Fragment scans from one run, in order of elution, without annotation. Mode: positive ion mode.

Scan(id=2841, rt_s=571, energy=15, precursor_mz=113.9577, x=[65.5943,76.6338,76.6908,86.9910,100.6899], relInt=[48,30,100,25,24])

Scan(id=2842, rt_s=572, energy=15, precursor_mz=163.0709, x=[77.0324,78.0350,91.0473,101.9528,105.0267,105.1167,106.0321,121.9620,123.0754,123.1117,123.8659,124.9665,150.0645,163.0719], relInt=[56,12,11,11,100,5,22,6,38,6,4,10,12,5])

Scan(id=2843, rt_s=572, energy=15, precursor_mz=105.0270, x=[61.2724,101.9580], relInt=[100,92])

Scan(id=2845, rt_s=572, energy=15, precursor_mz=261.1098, x=[84.0737,89.0315,116.0236,117.0653,133.0488,133.9072,136.0263,136.1069,139.0701,151.9179,153.0201,157.8712,163.1110,174.9985,176.1148,190.9945,233.1833,261.1108], relInt=[5,3,4,10,5,2,7,2,4,2,3,5,7,3,3,2,3,100])

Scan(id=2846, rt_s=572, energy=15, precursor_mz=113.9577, x=[59.2376,66.7161], relInt=[69,100])

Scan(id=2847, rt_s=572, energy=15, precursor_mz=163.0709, x=[77.0316,86.0115,97.0595,97.9470,105.0264,106.0299,136.0458,163.0725], relInt=[50,4,5,7,100,3,4,13])

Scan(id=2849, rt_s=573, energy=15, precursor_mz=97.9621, x=[73.1100], relInt=[100])

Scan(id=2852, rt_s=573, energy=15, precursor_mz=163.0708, x=[77.0308,105.0264,110.8610,135.0873,146.0693,150.1073], relInt=[39,100,7,17,5,9])

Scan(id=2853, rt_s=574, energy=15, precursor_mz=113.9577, x=[53.0186], relInt=[100])

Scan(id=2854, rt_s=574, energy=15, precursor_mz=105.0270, x=[77.0308], relInt=[100])

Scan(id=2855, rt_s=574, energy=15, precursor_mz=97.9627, x=[61.2851], relInt=[100])

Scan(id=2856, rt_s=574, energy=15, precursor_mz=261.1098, x=[95.0434,108.0814,109.0569,109.9744,120.0875,123.0633,123.1113,130.0283,131.0231,136.9149,144.9106,146.0218,149.1315,150.8886,151.1321,151.9166,173.0934,175.1419,175.1460,181.0470,190.0707,191.1451,201.0626,204.0793,219.0261,219.1021,244.1995,245.0264,261.1120], relInt=[4,6,8,10,6,7,8,6,22,4,7,6,32,8,8,8,13,6,16,12,6,11,6,7,4,16,4,7,100])

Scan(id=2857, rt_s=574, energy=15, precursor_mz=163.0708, x=[77.0327,78.0355,97.9478,105.0267,105.9511,106.0307,108.0365,118.0667,119.0457,122.0868,124.9614,131.8903,149.0916,163.0690,163.0746], relInt=[100,11,5,59,6,8,19,11,47,7,6,6,13,14,21])

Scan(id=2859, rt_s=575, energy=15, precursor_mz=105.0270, x=[95.3318], relInt=[100])

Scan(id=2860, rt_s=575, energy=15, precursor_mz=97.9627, x=[73.7053], relInt=[100])

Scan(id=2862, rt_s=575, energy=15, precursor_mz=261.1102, x=[71.0403,88.9935,92.0168,101.9365,107.0939,117.0524,123.9452,126.9995,133.0944,137.0498,137.8977,151.0579,151.1045,159.0592,159.9448,160.0824,179.9321,186.0047,188.1438,189.1600,198.7817,201.1320,205.1306,214.1816,217.8378,221.0265,225.8061,228.9234,236.1128,237.2544,239.1384,245.0559,246.1589,249.7177,256.7504,261.1080], relInt=[16,10,10,10,22,13,10,22,14,12,11,16,15,12,13,18,10,13,20,23,11,27,15,11,14,10,11,14,10,16,17,11,22,14,11,100])

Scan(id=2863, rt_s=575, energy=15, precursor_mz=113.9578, x=[97.0231], relInt=[100])

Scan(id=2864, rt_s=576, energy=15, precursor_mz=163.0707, x=[77.0177,77.0286,77.0325,82.0300,100.0409,105.0277,105.0673,121.0565,122.0914,126.1199,147.0753,147.1125,148.0843,148.0940,152.0551,161.0905], relInt=[20,79,42,45,44,89,95,83,100,31,32,35,35,43,35,43])

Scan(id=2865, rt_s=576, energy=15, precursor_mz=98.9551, x=[73.8492,86.3845,86.5050,92.3570], relInt=[100,76,55,66])

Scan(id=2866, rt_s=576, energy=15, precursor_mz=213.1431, x=[92.8984,102.0475,106.0668,118.0689,128.0615,130.9493,131.0822,131.9239,131.9673,133.9266,140.9540,141.0664,143.0681,143.0811,145.8664,155.0645,155.0704,156.0884,157.0948,167.0680,168.0676,175.0666,196.0288,202.0773], relInt=[30,55,42,41,34,34,52,46,62,36,45,32,61,43,54,19,91,38,91,100,75,55,46,88])

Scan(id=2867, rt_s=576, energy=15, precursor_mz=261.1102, x=[105.0390,116.0543,117.0598,120.8781,125.0522,128.0582,132.0768,133.9102,146.0684,149.0928,151.9172,157.9808,158.9051,163.0007,176.1062,182.0542,186.9124,190.0936,196.0732,199.1445,201.9375,206.0928,212.9805,227.0938,236.1985,250.1323,250.1986,261.1098], relInt=[5,7,18,5,9,10,20,14,4,4,5,11,5,10,8,13,20,6,7,20,11,5,11,5,4,6,11,100])

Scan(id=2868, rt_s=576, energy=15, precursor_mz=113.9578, x=[53.3071,72.9298], relInt=[83,100])

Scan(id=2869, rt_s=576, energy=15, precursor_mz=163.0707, x=[77.0309,77.1000,105.0270,106.0307,117.0650,119.9864,145.0988,149.1262], relInt=[30,78,60,38,100,60,59,34])

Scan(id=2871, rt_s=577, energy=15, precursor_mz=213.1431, x=[114.9116,129.0631,130.0665,130.1526,143.0676,143.0790,156.0851,157.0959,158.0873,164.9787,165.0345,169.0998,170.1028,187.0765,195.0247,201.1191], relInt=[24,24,61,29,29,56,76,36,50,23,79,30,30,48,100,42])

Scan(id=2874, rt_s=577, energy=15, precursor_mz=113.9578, x=[61.9977,63.0328], relInt=[27,100])

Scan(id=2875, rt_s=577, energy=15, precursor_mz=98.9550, x=[89.3800,89.4168], relInt=[100,43])

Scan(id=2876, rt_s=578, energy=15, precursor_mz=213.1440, x=[73.9356,91.0484,117.0618,122.9433,148.0241,152.0578,166.0665,167.9881,172.0834,173.0917,181.0624,185.0914], relInt=[36,42,38,18,43,30,23,49,51,58,100,68])

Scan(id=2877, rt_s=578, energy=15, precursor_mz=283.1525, x=[72.9292,79.0489,81.0643,86.0522,94.0684,115.8890,125.0892,126.9771,128.8676,129.0608,135.9659,146.9880,157.0783,158.8940,170.0919,174.8589,184.1077,184.1137,188.0662,188.7904,194.0673,195.0247,197.8891,199.0336,200.8550,202.8922,205.0853,213.0377,213.8858,225.0169,242.9220,257.0622,269.1181,269.1537,280.9351,283.1500], relInt=[27,51,23,38,50,21,40,18,23,31,29,24,31,33,71,29,27,50,20,19,21,25,30,27,24,20,40,56,82,29,25,98,27,59,21,100])

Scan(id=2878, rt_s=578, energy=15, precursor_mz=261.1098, x=[105.0696,105.9493,116.0425,119.0803,120.0772,127.0337,133.0605,134.0644,141.0621,145.0045,147.0780,147.0983,158.1002,173.0937,179.0159,188.7909,191.1775,215.0802,216.0910,222.9217,232.8413,235.1105,242.1527,244.0237,245.0619], relInt=[26,16,20,26,27,30,75,23,16,100,66,21,33,38,29,13,65,20,13,31,35,14,26,24,31])

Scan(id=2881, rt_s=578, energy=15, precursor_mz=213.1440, x=[93.0504,96.0761,118.1052,122.0325,131.0460,141.0652,152.0562,155.0466,156.1700,178.0752,179.0772,186.0974,189.1260,196.0292,197.0799,197.1121], relInt=[44,74,34,40,69,37,58,29,26,92,32,52,39,24,100,26])

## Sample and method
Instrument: Waters SYNAPT G2-S
